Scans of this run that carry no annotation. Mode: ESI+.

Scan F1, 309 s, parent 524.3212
#MZ  relative abundance
85.0315  23.5
171.1413  12.7
173.0090  13.6
187.0607  13.4
189.0112  13.2
203.0202  27.6
211.1327  48.3
227.0972  14.6
245.1039  21.1
263.1137  21.6
269.1067  17.3
287.1217  12.3
305.1263  23.9
317.1285  31.2
329.1183  12.7
357.1908  100.0
381.2634  87.7
409.1758  15.9

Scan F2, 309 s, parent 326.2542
#MZ  relative abundance
159.0670  27.5
160.0771  20.0
172.0773  100.0
173.0859  11.7
174.0631  5.7
183.0696  7.6
184.0756  27.1
185.0851  18.5
186.0914  17.0
197.0807  6.5
198.0936  40.4
199.0984  29.3
211.1016  5.4
214.1221  7.7
224.1102  6.2
225.1119  5.9
242.1535  5.7
324.2334  90.3

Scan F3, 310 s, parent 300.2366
#MZ  relative abundance
145.0847  1.2
159.0689  16.0
160.0747  3.2
168.0793  3.4
172.0770  17.8
173.0824  4.4
175.0614  1.3
184.0768  21.0
185.0829  9.0
185.9866  1.4
186.0966  4.1
188.0747  1.2
198.0932  1.5
212.0979  1.2
246.0973  1.2
281.1725  1.2
298.2167  36.3
300.2330  100.0

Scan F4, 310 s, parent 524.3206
#MZ  relative abundance
153.1286  11.2
158.9919  14.9
169.0475  16.2
171.0006  16.0
185.0122  12.1
209.0814  18.8
211.1303  66.8
227.1017  14.0
245.0334  15.3
245.0989  12.6
263.1177  22.7
305.1274  35.2
317.1291  14.0
329.1296  11.2
357.1915  66.4
381.2630  100.0
382.2538  22.7
415.2411  12.1

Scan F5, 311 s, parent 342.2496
#MZ  relative abundance
83.0567  13.7
158.0588  27.4
159.0671  100.0
160.0769  12.6
162.0524  29.6
172.0789  49.9
173.0757  19.5
175.0585  18.1
176.0656  18.4
183.0676  14.0
184.0771  31.2
185.0840  23.0
186.0893  38.1
196.0860  15.1
198.0949  20.8
214.0923  14.8
324.2306  45.2
340.2313  52.6

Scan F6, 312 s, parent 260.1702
#MZ  relative abundance
134.0555  3.8
146.0606  15.9
147.0709  15.8
148.0747  4.4
158.0567  3.2
172.0776  3.8
174.0520  8.1
175.0622  100.0
176.0750  16.0
185.8111  3.0
186.0535  13.1
188.0717  27.0
189.0800  10.1
202.0848  3.0
212.1403  3.9
252.9641  5.3
253.9447  3.4
258.1481  9.5

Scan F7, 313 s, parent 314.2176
#MZ  relative abundance
146.0607  39.0
147.0711  10.4
159.0691  31.7
162.0525  12.9
172.0765  11.4
174.0562  18.5
175.0645  100.0
185.0801  16.2
188.0720  50.5
202.0842  11.4
203.0663  11.9
209.0856  20.1
221.1044  12.2
227.0956  25.3
228.1006  12.2
245.1069  80.8
263.1173  32.7
312.1972  16.1

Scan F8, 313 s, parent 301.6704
#MZ  relative abundance
144.0808  12.4
153.0135  15.2
159.0674  100.0
160.0647  21.2
169.0974  15.7
171.0289  11.1
172.0748  44.7
173.0868  23.0
175.0635  36.9
185.0733  12.0
186.0814  19.4
188.0770  17.5
217.0798  16.6
246.1075  13.4
260.0589  16.1
263.1121  11.5
298.2143  17.0
299.2196  49.8

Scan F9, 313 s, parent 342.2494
#MZ  relative abundance
158.0612  24.9
159.0697  23.2
160.0790  11.8
162.0565  10.5
172.0762  25.2
173.0788  10.7
175.0640  9.7
184.0764  14.8
186.0828  11.4
187.0992  8.6
198.0897  17.6
202.0927  7.3
230.1170  8.0
245.1085  11.2
324.2328  16.8
325.2315  7.5
340.2289  17.9
342.2445  100.0

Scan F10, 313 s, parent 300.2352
#MZ  relative abundance
120.0443  4.5
130.0710  3.6
146.0568  10.8
159.0704  31.9
160.0738  4.9
167.0316  3.9
171.0341  3.7
172.0781  18.3
173.0824  7.4
184.0765  27.5
185.0886  10.1
186.0903  7.7
198.0933  6.2
199.1033  3.7
245.1085  6.0
297.9085  3.9
298.2177  60.3
300.2338  100.0

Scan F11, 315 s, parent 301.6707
#MZ  relative abundance
116.9915  35.5
146.0617  70.0
159.0737  65.6
160.0710  31.1
172.0753  100.0
173.0827  38.9
175.0634  82.2
176.0639  67.8
185.0736  64.5
188.0772  92.2
200.0721  40.0
203.0220  33.3
218.9907  35.5
227.0912  34.4
230.1367  33.3
245.1001  71.1
298.2191  33.3
299.2316  30.0

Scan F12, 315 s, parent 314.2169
#MZ  relative abundance
146.0609  14.1
153.0228  7.7
159.0734  9.6
167.0118  6.0
175.0644  35.5
176.0679  11.9
185.0848  9.4
188.0727  26.3
203.0923  10.1
207.0524  7.3
209.0845  14.1
213.0450  9.3
221.1046  20.6
227.0964  28.1
228.1031  8.3
245.1059  100.0
263.1183  32.7
314.2145  87.1

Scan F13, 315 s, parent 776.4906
#MZ  relative abundance
71.0490  12.6
85.0308  36.5
153.1278  15.9
185.0117  21.2
245.0388  11.6
245.1059  15.1
263.0453  12.8
287.1158  10.8
305.1286  10.7
366.2173  15.0
373.1487  12.9
378.2505  12.6
397.2278  10.6
415.2352  17.7
543.2872  39.7
544.2922  17.6
561.2981  100.0
562.3002  33.3

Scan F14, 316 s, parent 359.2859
#MZ  relative abundance
69.0751  4.8
81.0706  5.4
82.0722  6.2
83.0800  6.4
85.0728  5.0
93.0733  6.4
97.0660  19.5
108.0948  6.2
109.1037  7.9
111.0803  6.4
135.1192  37.8
136.1209  6.4
153.1277  100.0
154.1309  13.5
171.1418  20.1
196.0621  6.0
255.1077  5.0
273.1400  5.2

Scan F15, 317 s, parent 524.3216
#MZ  relative abundance
85.0316  17.7
153.1293  15.1
185.0153  13.1
203.0268  15.6
211.1307  56.9
227.0958  14.9
245.1033  19.9
263.0430  19.2
263.1165  18.6
287.1121  43.3
305.1282  34.2
317.1292  21.1
329.1254  18.7
331.1468  20.2
357.1881  68.7
381.2618  100.0
409.1718  12.9
415.2399  27.3

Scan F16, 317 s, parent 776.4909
#MZ  relative abundance
85.0336  13.4
129.0541  14.9
153.1291  16.1
171.1396  19.1
245.0356  21.5
263.0597  14.8
281.1496  13.2
305.1286  14.4
313.1253  18.4
329.1322  13.9
391.1624  34.4
409.1707  29.3
415.2322  21.0
451.2802  13.2
543.2843  44.8
544.2835  16.8
561.2965  100.0
562.3043  39.7

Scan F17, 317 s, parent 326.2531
#MZ  relative abundance
158.0569  1.5
159.0683  11.6
160.0742  5.7
168.0783  1.5
172.0759  37.9
173.0836  6.8
183.0700  3.9
184.0766  14.2
185.0799  5.3
186.0898  3.3
198.0900  15.8
199.0965  3.8
200.1004  3.0
210.0978  1.7
214.1238  2.6
224.1077  1.8
324.2328  40.1
326.2484  100.0

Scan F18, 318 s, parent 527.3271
#MZ  relative abundance
158.9973  8.5
169.0499  5.8
177.0075  5.2
183.0975  7.6
187.0591  5.5
211.1319  38.3
212.1306  16.5
245.1118  9.3
263.1216  9.4
287.1125  9.0
289.1411  5.6
331.1635  6.4
357.1889  44.9
358.1873  12.3
359.1841  5.5
381.2618  56.6
382.2640  6.6
527.3199  100.0

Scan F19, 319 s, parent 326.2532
#MZ  relative abundance
109.1044  2.5
159.0694  16.2
160.0761  3.2
172.0756  45.7
173.0803  7.5
182.1013  5.0
184.0773  19.2
185.0831  10.1
186.0910  4.5
190.0343  2.4
198.0932  19.4
199.0957  3.7
212.1032  2.7
225.1157  1.8
245.1064  3.1
254.1517  1.9
324.2324  53.7
326.2486  100.0

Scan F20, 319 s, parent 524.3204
#MZ  relative abundance
85.0316  19.9
187.0602  23.3
203.0239  22.8
211.1316  79.6
227.0813  16.0
263.1100  62.2
280.1156  18.4
281.1193  49.5
305.1299  26.2
313.1352  18.9
355.2009  16.0
357.1868  100.0
373.2039  17.5
381.2641  99.5
409.1779  24.3
415.2405  17.5
513.5927  17.0
521.3499  19.9

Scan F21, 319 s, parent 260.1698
#MZ  relative abundance
92.0653  1.7
118.0554  1.9
130.0638  2.5
146.0623  5.2
147.0661  17.5
148.0736  3.0
162.0565  1.6
163.9650  3.0
175.0632  53.8
176.0674  8.2
177.0716  4.0
186.0568  13.3
187.0528  3.5
188.0703  7.5
189.0776  3.0
202.0813  3.0
258.1492  10.0
260.1663  100.0

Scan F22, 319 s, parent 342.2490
#MZ  relative abundance
146.0596  12.7
158.0553  19.0
159.0686  100.0
160.0755  20.7
162.0547  14.0
163.0603  14.3
172.0742  61.1
173.0807  21.5
175.0679  40.8
183.0671  12.9
184.0729  21.8
186.0928  24.5
188.0724  16.3
198.0956  14.0
200.1100  15.4
216.1042  12.4
244.1319  25.6
324.2320  49.9

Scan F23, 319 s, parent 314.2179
#MZ  relative abundance
98.9786  8.7
146.0659  6.8
147.0700  8.0
159.0708  8.9
174.0541  9.0
175.0632  32.2
176.0693  9.2
186.0514  5.7
188.0708  21.2
189.0747  11.5
202.0940  4.6
203.0913  8.0
227.0955  11.0
230.9881  5.2
245.1028  26.4
263.1178  7.8
312.2264  12.8
314.2144  100.0

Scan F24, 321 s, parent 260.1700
#MZ  relative abundance
102.0458  3.5
130.0639  7.5
146.0626  15.3
147.0686  19.7
148.0686  5.8
159.0544  3.4
175.0644  100.0
176.0687  23.2
177.0771  3.5
186.0540  18.6
188.0721  16.6
189.0784  7.1
200.0721  5.5
201.0808  5.1
202.0912  5.4
203.0836  3.2
210.1123  4.8
258.1478  11.7

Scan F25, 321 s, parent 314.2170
#MZ  relative abundance
130.0639  5.8
146.0647  8.8
147.0681  8.4
174.0559  24.5
175.0636  28.5
176.0679  11.9
185.0464  6.8
186.0574  10.7
188.0718  25.8
189.0757  10.8
200.0766  3.8
209.0857  4.5
212.0825  5.6
216.0995  7.6
245.1050  20.6
263.1193  7.3
312.2214  8.5
314.2146  100.0

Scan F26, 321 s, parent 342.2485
#MZ  relative abundance
130.0639  10.5
146.0616  8.9
159.0692  11.4
162.0585  14.1
172.0791  28.8
176.0723  7.5
186.0847  16.3
188.0772  7.8
189.0723  7.2
198.0989  8.3
210.9724  7.2
212.1034  7.2
244.1318  7.2
254.1519  7.5
257.1789  8.3
300.1772  9.4
340.2144  12.2
342.2441  100.0

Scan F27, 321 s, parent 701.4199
#MZ  relative abundance
85.0281  12.5
147.0648  13.0
169.0465  9.6
171.0664  9.4
211.1242  11.8
245.0323  12.4
263.0521  9.4
315.1062  72.7
331.1406  10.3
333.1092  14.1
373.1537  13.4
409.2924  100.0
410.2925  32.0
419.2007  9.4
503.2446  23.5
531.2834  16.7
555.3522  26.4
556.3481  19.7

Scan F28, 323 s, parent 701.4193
#MZ  relative abundance
158.9962  10.9
166.9990  8.6
173.0102  8.1
185.0153  11.8
211.1301  17.7
245.0336  9.4
263.0421  13.2
315.1035  67.0
333.1206  21.8
373.1488  8.1
391.1537  10.1
409.2948  100.0
410.2943  23.7
503.2432  21.9
531.2800  8.2
537.2252  11.5
555.3496  28.2
556.3527  9.7

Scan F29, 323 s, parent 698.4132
#MZ  relative abundance
85.0310  18.5
170.9928  16.5
183.0675  15.0
205.0343  13.9
211.1289  17.6
245.0342  29.7
263.0477  27.1
315.1073  50.0
331.1489  14.1
333.1248  23.1
349.1442  13.4
392.1548  13.9
409.1677  20.3
409.2961  100.0
410.2941  17.0
503.2475  21.4
555.3538  43.4
589.3326  17.4

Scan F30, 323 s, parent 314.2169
#MZ  relative abundance
146.0614  7.6
147.0649  12.7
154.0643  3.6
159.0779  5.1
171.0542  3.2
172.0762  5.0
174.0593  8.4
175.0649  48.1
176.0551  3.3
186.0704  3.2
188.0721  25.6
189.0876  3.3
226.1032  4.4
227.0963  4.1
228.1011  4.0
245.1027  4.3
312.2113  7.0
314.2124  100.0

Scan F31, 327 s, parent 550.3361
#MZ  relative abundance
85.0314  23.7
121.1008  15.8
137.1277  14.5
179.1381  13.6
187.0813  16.7
203.0908  13.6
204.0214  14.5
205.0789  17.5
207.0277  14.0
211.1279  35.1
235.1033  14.0
245.0348  19.7
263.1096  17.1
298.2355  14.9
305.1365  21.1
357.1816  100.0
407.2749  50.0
441.2412  13.6

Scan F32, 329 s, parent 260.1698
#MZ  relative abundance
130.0687  3.0
133.0537  2.6
134.0112  2.6
144.0808  2.8
146.0606  12.6
147.0674  25.5
159.0723  4.9
175.0648  100.0
176.0692  10.2
180.0867  3.6
185.0556  3.2
186.0564  23.9
188.0714  18.4
189.0774  5.0
201.0738  4.4
245.1109  2.8
246.1274  3.0
258.1523  10.8

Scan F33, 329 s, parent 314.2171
#MZ  relative abundance
146.0614  16.3
147.0702  10.7
158.0610  8.1
172.0776  7.0
173.0102  4.9
174.0576  14.6
175.0610  54.1
176.0753  5.7
186.0520  18.0
188.0734  22.6
189.0756  7.5
197.0987  4.5
212.0647  5.0
245.0981  5.6
258.1710  5.1
263.1139  8.0
312.1947  7.2
314.2145  100.0

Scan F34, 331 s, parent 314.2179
#MZ  relative abundance
85.0314  6.4
94.0572  4.1
146.0596  32.5
147.0667  5.0
159.0657  7.4
172.0741  6.4
174.0575  11.6
175.0635  47.4
176.0686  12.9
186.0550  18.9
188.0724  21.2
189.0772  6.8
202.0870  11.1
245.1141  4.4
248.1410  4.3
263.1202  4.5
312.1855  14.9
314.2135  100.0

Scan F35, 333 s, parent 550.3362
#MZ  relative abundance
116.9932  13.5
161.0127  19.9
185.0167  11.3
191.0246  14.0
203.0208  14.0
211.1282  70.2
221.1073  13.8
245.0275  26.6
263.0456  18.7
287.1157  12.8
289.1310  12.1
305.1305  16.3
313.1164  13.5
357.1865  82.3
391.1641  23.2
407.2766  100.0
409.1663  29.8
441.2451  13.3

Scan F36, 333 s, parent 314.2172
#MZ  relative abundance
69.9035  9.0
144.9536  8.4
146.0600  36.5
158.9992  12.9
171.0083  11.0
172.0768  11.8
174.0529  13.2
175.0641  100.0
176.0697  22.2
186.0540  14.6
188.0711  65.1
189.0744  31.8
201.0638  9.0
202.0864  16.6
217.1035  9.6
226.1207  9.6
230.1106  15.5
312.1955  10.4

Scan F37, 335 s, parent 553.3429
#MZ  relative abundance
185.0138  16.0
187.0618  10.6
201.0136  9.4
211.1299  54.2
212.1358  9.3
263.0451  19.2
287.1153  9.3
313.1256  9.7
317.1293  15.6
329.1263  12.5
357.1899  90.2
358.1877  23.4
407.2739  71.2
408.2759  15.7
409.1696  9.4
409.2888  33.5
423.2411  12.2
553.3349  100.0

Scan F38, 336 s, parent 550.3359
#MZ  relative abundance
85.0313  20.0
182.9975  20.5
203.0937  24.5
211.1334  95.5
221.0306  38.2
221.1008  20.5
225.0297  20.5
237.1477  30.4
241.1125  20.5
245.0437  28.6
260.1609  21.8
263.0504  53.2
288.2020  31.8
305.1240  47.7
317.1239  22.7
349.1590  35.0
357.1876  100.0
407.2788  85.4

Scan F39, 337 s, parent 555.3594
#MZ  relative abundance
198.0897  16.2
211.1286  49.2
237.1436  24.1
239.1641  44.9
245.1062  20.8
281.1293  17.8
288.1946  27.1
357.1859  68.3
358.1884  24.7
383.2022  18.8
385.2173  52.8
407.2692  41.2
409.2952  100.0
410.2999  18.8
411.2953  16.2
443.2606  15.5
451.2135  15.8
553.3247  36.9

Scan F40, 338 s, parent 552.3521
#MZ  relative abundance
187.0552  35.7
203.0213  35.2
207.0186  40.4
211.1332  50.2
229.1259  21.2
238.1378  19.2
239.1588  29.5
245.0281  19.7
273.1437  28.0
313.0998  34.2
314.1260  29.0
357.1863  60.6
385.2252  79.3
407.2772  38.9
409.1808  21.2
409.2932  100.0
437.2156  23.3
461.2722  44.6

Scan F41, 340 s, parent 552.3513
#MZ  relative abundance
181.1658  22.4
185.0210  19.3
203.0235  20.5
203.0956  34.6
211.1388  27.6
239.1574  49.2
245.0482  19.3
263.0444  21.3
273.1376  31.5
287.1138  31.1
305.1294  28.0
313.0936  28.7
351.1634  23.2
357.1896  92.1
385.2193  30.3
409.1766  28.7
409.2929  100.0
443.2791  24.4

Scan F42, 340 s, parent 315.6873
#MZ  relative abundance
71.0541  15.3
118.0690  10.2
146.0612  85.5
147.0678  22.7
160.0835  15.3
174.0515  13.3
175.0608  100.0
176.0690  17.3
183.0668  10.6
186.0598  11.4
188.0681  36.9
198.1199  14.1
200.0683  13.7
210.0840  11.4
230.1166  10.6
263.1240  12.6
296.3277  12.6
313.2291  14.1

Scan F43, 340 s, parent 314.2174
#MZ  relative abundance
99.0482  5.6
129.0696  5.4
147.0643  5.4
159.0748  8.3
171.0338  5.8
172.0690  7.9
174.0536  7.7
175.0633  36.8
186.0566  12.4
188.0748  13.5
198.0840  6.3
199.0630  6.1
200.0715  7.7
201.1006  5.8
202.0850  16.0
237.1113  5.4
270.1560  6.1
314.2129  100.0

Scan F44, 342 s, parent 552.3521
#MZ  relative abundance
185.0147  20.6
203.0176  26.6
211.1318  100.0
221.0323  16.4
227.0981  21.2
239.1647  29.5
245.0320  31.3
245.1083  17.9
263.1263  15.8
273.1368  27.5
287.1464  18.8
291.1534  15.8
315.1344  17.0
357.1871  87.7
391.1570  26.6
409.2925  87.5
437.2068  18.8
443.2728  17.6

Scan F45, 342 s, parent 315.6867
#MZ  relative abundance
71.0488  15.3
128.0651  15.3
146.0597  100.0
147.0691  25.8
174.0594  48.3
175.0659  71.7
175.1428  16.3
186.0891  16.7
188.0708  57.4
189.0718  39.7
190.0792  15.8
201.0736  17.2
202.0872  20.6
203.0942  13.9
217.0796  13.4
221.1081  14.8
230.1264  20.1
245.0983  13.9

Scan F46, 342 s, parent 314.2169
#MZ  relative abundance
146.0631  30.9
174.0633  19.4
175.0621  100.0
176.0736  30.3
177.0148  7.9
186.0543  12.2
188.0710  88.2
189.0736  13.5
197.0270  9.2
203.0440  10.2
205.0701  9.9
209.0783  8.2
217.0890  7.9
231.1331  8.6
245.1055  9.5
260.9228  12.2
286.2182  9.9
312.1972  14.5

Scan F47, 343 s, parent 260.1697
#MZ  relative abundance
130.0686  5.2
146.0594  12.9
147.0679  13.4
158.0608  7.1
162.0523  8.3
172.1192  5.5
174.0545  4.2
175.0631  100.0
176.0660  9.7
177.0713  8.4
186.0617  12.8
187.0553  4.5
188.0725  29.9
189.0749  9.9
202.0871  7.0
214.1127  5.8
234.9205  10.6
258.1509  15.2

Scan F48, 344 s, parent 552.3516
#MZ  relative abundance
71.0165  14.6
203.0241  17.8
211.1347  57.3
239.1660  17.1
245.0330  13.9
255.1240  14.2
256.1264  18.9
263.0443  23.5
273.1349  13.5
287.1154  18.9
320.1782  15.3
346.1528  13.9
357.1877  99.7
385.2236  16.7
409.1675  16.7
409.2915  100.0
411.1976  16.7
443.2589  13.9

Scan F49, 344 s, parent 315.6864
#MZ  relative abundance
93.0708  18.4
146.0614  73.5
147.0672  34.0
153.0290  17.7
172.0774  21.1
175.0638  100.0
176.0679  61.2
186.0553  68.0
187.0553  27.2
188.0744  74.2
189.0745  46.9
196.0707  26.5
198.0876  18.4
201.0735  38.8
202.0871  66.6
203.0850  19.7
263.0996  18.4
296.3675  21.8

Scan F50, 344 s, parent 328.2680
#MZ  relative abundance
159.0694  26.9
160.0705  6.3
172.0775  19.7
175.0694  5.8
184.0748  30.7
185.0804  17.1
186.0890  7.5
203.0923  10.9
207.0647  4.9
221.0890  11.8
227.0984  8.6
231.1011  12.1
245.1064  13.6
255.1233  13.8
259.0757  4.8
263.1190  9.5
273.1373  19.6
326.2484  100.0

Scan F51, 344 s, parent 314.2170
#MZ  relative abundance
146.0612  8.4
159.0656  5.3
160.0705  12.0
172.0774  9.2
173.0738  6.5
174.0534  10.5
175.0636  51.3
181.0886  5.3
186.0564  10.4
188.0735  17.9
192.0750  5.2
201.0735  7.0
212.0785  6.9
227.1074  5.3
253.9176  5.7
296.3330  9.5
312.1869  8.2
314.2131  100.0

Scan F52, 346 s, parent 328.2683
#MZ  relative abundance
85.0315  26.7
112.9929  24.1
159.0690  24.4
167.0403  25.2
172.0818  18.0
217.0817  32.3
221.1009  22.6
227.0930  30.8
231.0976  36.1
237.1169  40.2
245.1023  30.1
255.1309  37.2
263.1222  43.2
271.1207  18.0
273.1371  100.0
281.1320  19.2
291.1507  44.7
326.2450  70.7

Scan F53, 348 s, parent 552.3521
#MZ  relative abundance
85.0315  36.1
169.0512  20.5
203.0287  23.2
211.1319  39.2
221.1132  16.5
228.1100  14.7
239.1625  37.2
245.0382  41.0
269.1096  13.6
273.1329  14.0
287.1185  15.8
317.1240  18.9
331.1485  28.1
357.1923  74.4
377.1844  18.3
409.2910  100.0
425.2564  27.6
443.2528  15.4

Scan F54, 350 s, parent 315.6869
#MZ  relative abundance
120.0790  14.4
146.0573  23.3
147.0721  17.8
148.0709  9.6
159.0640  9.6
161.0477  17.0
170.0931  10.7
171.0338  11.1
172.1108  11.9
175.0641  100.0
176.0665  21.9
188.0721  54.8
189.0722  18.2
202.0902  13.7
229.9715  10.7
263.1099  10.4
296.3314  17.0
297.3339  10.7

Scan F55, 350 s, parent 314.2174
#MZ  relative abundance
120.0790  14.1
146.0648  27.1
175.0647  100.0
176.0694  24.6
186.0541  27.6
187.0598  14.1
188.0691  68.8
189.0744  16.1
192.0573  18.1
198.0929  13.6
202.0870  26.6
203.1031  14.6
216.0851  16.1
231.0942  14.1
245.2079  17.6
262.9135  18.1
297.3228  17.6
312.1878  34.7

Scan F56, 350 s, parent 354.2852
#MZ  relative abundance
119.0823  18.1
158.0527  16.8
159.0677  93.3
172.0753  71.8
174.0898  23.5
184.0780  63.1
185.0816  17.5
186.0889  59.7
198.0929  31.5
201.1006  23.5
214.1313  17.5
228.1387  18.8
229.1507  16.1
245.1014  14.1
259.1239  14.8
273.1711  16.1
303.3097  15.4
352.2658  100.0

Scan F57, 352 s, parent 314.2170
#MZ  relative abundance
90.9920  6.4
144.0041  5.1
146.0606  16.1
150.1100  5.8
175.0625  59.9
175.8774  7.7
176.0634  7.5
186.0572  13.5
188.0701  18.2
189.0833  12.9
196.0707  6.9
199.0540  5.1
200.0754  6.0
212.0657  5.6
215.8884  6.2
296.3346  5.8
312.1897  17.6
314.2131  100.0

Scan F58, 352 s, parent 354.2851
#MZ  relative abundance
135.0885  14.1
140.9230  13.0
159.0656  25.5
172.0770  100.0
173.0827  16.7
183.0840  20.3
184.0819  17.2
185.0730  13.0
186.0890  27.1
187.0989  10.4
227.0906  13.5
242.1533  10.4
246.1171  15.1
249.1060  13.0
261.2625  16.2
303.1846  21.9
305.1887  11.5
352.2646  45.3

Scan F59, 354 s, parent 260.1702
#MZ  relative abundance
118.0692  4.6
130.0855  5.0
146.0607  25.4
147.0662  29.4
162.0572  6.6
174.0480  4.7
175.0640  100.0
176.0687  23.5
177.0629  8.0
186.0555  11.1
187.0642  3.5
188.0699  24.4
189.0732  6.3
200.1078  3.8
202.0835  5.3
252.9539  6.9
255.9431  5.0
258.1462  12.7

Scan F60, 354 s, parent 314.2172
#MZ  relative abundance
132.0483  8.9
146.0614  16.6
147.0696  9.6
160.0787  11.3
162.0606  8.3
163.0601  8.3
174.0570  43.7
175.0622  100.0
176.0720  13.2
184.0919  13.2
186.0486  13.9
188.0693  46.4
189.0751  16.9
263.1102  10.3
271.1210  8.6
273.1399  17.9
296.2032  8.9
312.1966  27.1

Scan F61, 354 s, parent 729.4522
#MZ  relative abundance
71.0488  24.5
197.0450  22.4
224.0275  17.0
239.1477  46.9
275.1239  17.7
315.1075  46.9
316.0970  18.4
359.2243  19.7
385.2227  24.5
437.3188  100.0
438.3268  39.4
474.8029  19.0
531.2814  52.4
576.5280  21.8
583.3672  32.6
584.4164  25.2
589.5376  22.4
667.4429  18.4

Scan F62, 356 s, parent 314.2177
#MZ  relative abundance
146.0607  34.1
159.0722  18.3
167.0809  18.9
174.0573  36.6
175.0628  100.0
176.0735  31.1
179.0105  14.6
186.0583  32.3
188.0684  87.2
189.0735  42.7
200.0753  25.0
214.0942  16.5
226.0833  34.8
227.1100  14.6
291.1458  18.3
295.1400  15.2
305.6791  18.3
312.2000  63.4

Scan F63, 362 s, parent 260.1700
#MZ  relative abundance
117.0531  1.9
131.0685  1.9
133.0535  2.1
146.0610  8.7
147.0659  8.1
159.0667  2.5
162.0522  2.7
170.0515  1.8
172.0689  2.1
173.0821  2.0
175.0621  65.1
176.0652  3.2
186.0554  9.9
188.0717  14.4
247.2482  1.9
251.1017  2.5
258.1427  11.9
260.1664  100.0

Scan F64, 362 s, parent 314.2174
#MZ  relative abundance
146.0592  42.2
147.0654  48.8
158.0527  22.3
171.0504  21.7
173.0821  48.8
174.0562  28.9
175.0633  100.0
186.0541  66.3
188.0712  83.8
202.0814  19.9
212.0749  27.7
221.1173  19.9
246.1069  19.9
258.1500  19.3
259.1136  19.3
281.3431  19.9
288.1622  19.9
312.1949  24.7

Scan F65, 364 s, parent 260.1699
#MZ  relative abundance
91.0528  6.6
130.0636  7.2
146.0616  28.7
147.0645  22.7
162.0523  9.6
174.0563  6.4
175.0630  100.0
175.1427  6.4
176.0633  21.3
177.0798  9.4
186.0585  20.9
188.0691  37.8
189.0821  21.1
200.0929  13.9
202.0962  6.4
235.9449  7.2
252.9435  10.8
258.1475  9.8

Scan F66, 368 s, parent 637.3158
#MZ  relative abundance
119.0823  6.8
147.1181  11.3
148.1211  7.0
151.0171  5.5
233.1236  9.1
239.0585  10.0
284.1082  6.6
295.1067  6.8
299.1499  6.2
313.1118  6.6
314.1164  6.2
337.0235  48.7
393.0863  27.0
394.0898  7.9
453.7761  7.4
525.1855  25.8
581.2399  100.0
582.2432  17.9

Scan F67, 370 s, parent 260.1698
#MZ  relative abundance
104.0512  2.0
119.0824  2.0
133.0536  2.0
146.0606  15.4
147.0685  12.5
158.0719  2.1
175.0639  54.7
176.0685  6.2
186.0590  14.2
188.0707  7.8
189.0721  8.1
190.1058  2.5
198.0840  2.1
200.0770  5.4
204.9423  2.5
254.9445  2.5
258.1520  6.3
260.1661  100.0

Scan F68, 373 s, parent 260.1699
#MZ  relative abundance
130.0677  3.9
146.0600  14.8
147.0687  15.9
148.0789  4.9
159.0688  11.1
162.0609  3.9
175.0638  100.0
176.0658  14.9
186.0643  5.5
188.0714  12.3
189.0872  4.3
198.9105  3.2
199.1443  3.7
201.0829  3.9
216.9296  4.9
234.9477  3.4
258.1514  11.4

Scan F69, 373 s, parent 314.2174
#MZ  relative abundance
141.0293  10.0
142.0681  11.6
146.0579  20.7
158.0611  10.4
159.0643  12.8
167.0893  11.2
174.0549  31.1
175.0645  100.0
176.0722  28.7
186.0632  13.9
188.0735  43.8
189.0775  29.9
200.0809  10.4
209.0786  11.2
228.1006  10.0
257.0969  10.8
303.1771  12.4
312.2021  16.7

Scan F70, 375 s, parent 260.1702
#MZ  relative abundance
142.0677  6.2
146.0594  35.2
147.0692  34.9
159.0670  7.8
162.0629  4.5
172.0772  4.4
175.0639  100.0
176.0717  21.6
178.0366  6.6
186.0522  27.3
186.1148  5.3
187.0662  4.2
188.0721  20.3
189.0992  4.7
198.9189  4.2
203.2029  7.8
216.0942  4.9
258.1479  22.2

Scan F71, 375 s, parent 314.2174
#MZ  relative abundance
146.0597  38.8
162.0602  15.0
172.0709  16.4
174.0550  34.6
175.0624  100.0
176.0716  41.6
186.0577  45.3
188.0737  46.7
189.0743  19.6
198.0912  19.6
202.0778  16.8
211.1012  13.6
226.0829  22.9
239.1176  14.5
264.9014  20.6
270.2081  15.4
296.3343  19.6
312.2020  22.0

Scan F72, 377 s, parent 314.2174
#MZ  relative abundance
146.0645  60.3
147.0640  22.7
154.0715  12.4
159.0639  15.0
174.0576  41.2
175.0620  62.9
176.0632  18.0
186.0551  100.0
187.0552  15.5
188.0726  35.6
189.0705  22.2
200.0713  32.0
202.0877  27.3
230.1454  14.4
245.1079  17.5
258.2319  13.4
268.1689  12.9
272.1606  15.5

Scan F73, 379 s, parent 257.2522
#MZ  relative abundance
89.0569  14.3
116.9360  8.2
146.0690  9.0
147.0644  11.1
175.0622  100.0
176.0576  8.6
186.0582  60.2
187.0553  9.7
188.0679  16.1
198.9102  9.0
202.0871  7.5
212.0564  10.0
214.0940  9.7
234.9472  20.1

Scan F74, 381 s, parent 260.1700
#MZ  relative abundance
103.0586  5.8
131.0683  6.8
133.0573  4.4
146.0630  8.9
147.0662  26.5
148.0722  9.8
161.0473  3.2
174.0524  4.2
175.0627  100.0
176.0699  23.3
186.0557  27.7
188.0714  26.0
189.0796  5.4
190.0833  5.2
200.0664  3.6
252.9529  4.1
258.1517  20.9

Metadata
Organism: Pseudomonas aeruginosa
MS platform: microTOF LC
Genotype: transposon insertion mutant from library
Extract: ethyl acetate/methanol
Strain: PA14
Dataset: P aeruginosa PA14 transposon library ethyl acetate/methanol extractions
